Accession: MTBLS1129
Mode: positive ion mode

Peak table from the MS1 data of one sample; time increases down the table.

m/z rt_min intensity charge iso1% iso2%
721.347 3.08 1.6e4 2 89 -
484.249 3.08 9.8e3 - - -
370.665 3.08 8.8e3 - - -
491.257 3.08 8.6e3 3 102 -
493.890 3.08 8.3e3 - - -
480.476 3.08 7.7e3 - - -
588.866 3.08 6.6e3 - - -
627.653 3.08 3.9e4 3 77 -
536.247 3.08 3.1e4 1 16 8
737.389 3.08 1.5e4 1 29 -
536.920 3.08 1.3e4 - - -
569.639 3.08 1.3e4 - - -
558.274 3.08 9.3e3 3 89 -
470.999 3.08 8.1e3 - - -
493.883 3.08 8.0e3 - - -
480.729 3.08 6.9e3 - - -
940.959 3.08 6.9e3 1 56 -
570.304 3.08 6.5e3 - - -
941.474 3.08 6.1e3 2 64 -
736.874 3.09 1.9e4 - - -
834.980 3.09 1.6e4 2 89 -
427.486 3.09 1.6e4 - - -
427.735 3.09 1.4e4 2 27 -
504.235 3.09 8.5e3 1 28 -
427.981 3.09 6.9e3 - - -
470.748 3.09 6.1e3 - - -
466.762 3.09 6.3e3 - - -
541.285 3.09 6.1e3 2 58 -
657.364 3.09 5.4e3 - - -
808.439 3.10 9.0e3 2 74 -
505.591 3.10 8.0e3 3 96 -
436.223 3.10 5.6e3 3 86 -
590.820 3.10 3.2e4 2 59 -
539.298 3.10 2.4e4 3 91 -
634.850 3.10 1.4e4 2 85 -
443.010 3.10 1.2e4 - - -
442.758 3.10 1.1e4 2 62 -
406.866 3.10 5.8e3 - - -
548.053 3.11 3.7e4 - - -
600.346 3.11 1.5e4 2 63 -
548.552 3.11 1.2e4 - - -
730.061 3.11 1.1e4 3 128 -
486.585 3.11 9.5e3 3 80 -
498.238 3.11 5.3e3 1 51 -
547.803 3.11 3.0e4 2 78 -
651.323 3.11 2.9e4 3 102 -
243.203 3.11 1.4e4 - - -
552.304 3.11 8.6e3 2 59 -
726.354 3.11 6.8e3 - - -
663.975 3.11 6.2e3 1 64 -
498.484 3.11 6.2e3 - - -
506.267 3.12 2.6e4 2 66 -
675.017 3.12 1.3e4 3 63 -
451.216 3.12 1.1e4 - - -
585.836 3.12 1.0e4 - - -
681.356 3.12 9.5e3 1 42 -
962.489 3.12 7.6e3 - - -
453.267 3.12 5.3e3 - - -
489.733 3.12 3.5e4 2 45 -
940.508 3.12 2.7e4 - - -
506.515 3.12 2.7e4 - - -
680.359 3.12 1.9e4 1 48 20
470.983 3.12 1.3e4 - - -
481.749 3.12 1.1e4 2 56 -
556.656 3.12 1.0e4 - - -
422.552 3.12 7.8e3 3 74 -
984.473 3.12 6.3e3 - - -
633.324 3.12 5.5e3 2 73 -
326.824 3.13 3.0e4 3 69 -
506.520 3.13 2.3e4 - - -
737.984 3.13 1.4e4 3 77 -
737.662 3.13 1.2e4 - - -
655.891 3.13 7.8e3 2 74 -
521.283 3.13 6.4e3 - - -
231.907 3.13 6.3e3 - - -
725.383 3.13 5.7e3 - - -
255.945 3.14 1.0e4 - - -
612.319 3.14 5.5e3 - - -
273.166 3.14 1.3e4 - - -
545.002 3.14 1.1e4 2 72 -
715.021 3.14 6.7e3 - - -
260.185 3.15 2.4e4 - - -
545.253 3.15 1.5e4 2 36 -
559.345 3.15 9.1e3 - - -
726.669 3.15 7.1e3 - - -
414.755 3.15 6.4e3 - - -
239.088 3.15 1.7e4 - - -
229.142 3.15 1.7e4 1 12 -
599.997 3.15 1.2e4 3 94 -
541.240 3.15 1.2e4 3 92 -
622.325 3.15 9.2e3 - - -
450.256 3.15 8.2e3 - - -
518.609 3.15 5.3e3 - - -
572.831 3.16 1.3e4 2 73 -
840.441 3.16 1.2e4 - - -
622.124 3.16 9.6e3 - - -
450.503 3.16 9.4e3 - - -
406.182 3.16 7.9e3 - - -
406.434 3.16 7.2e3 - - -
394.868 3.16 5.7e3 - - -
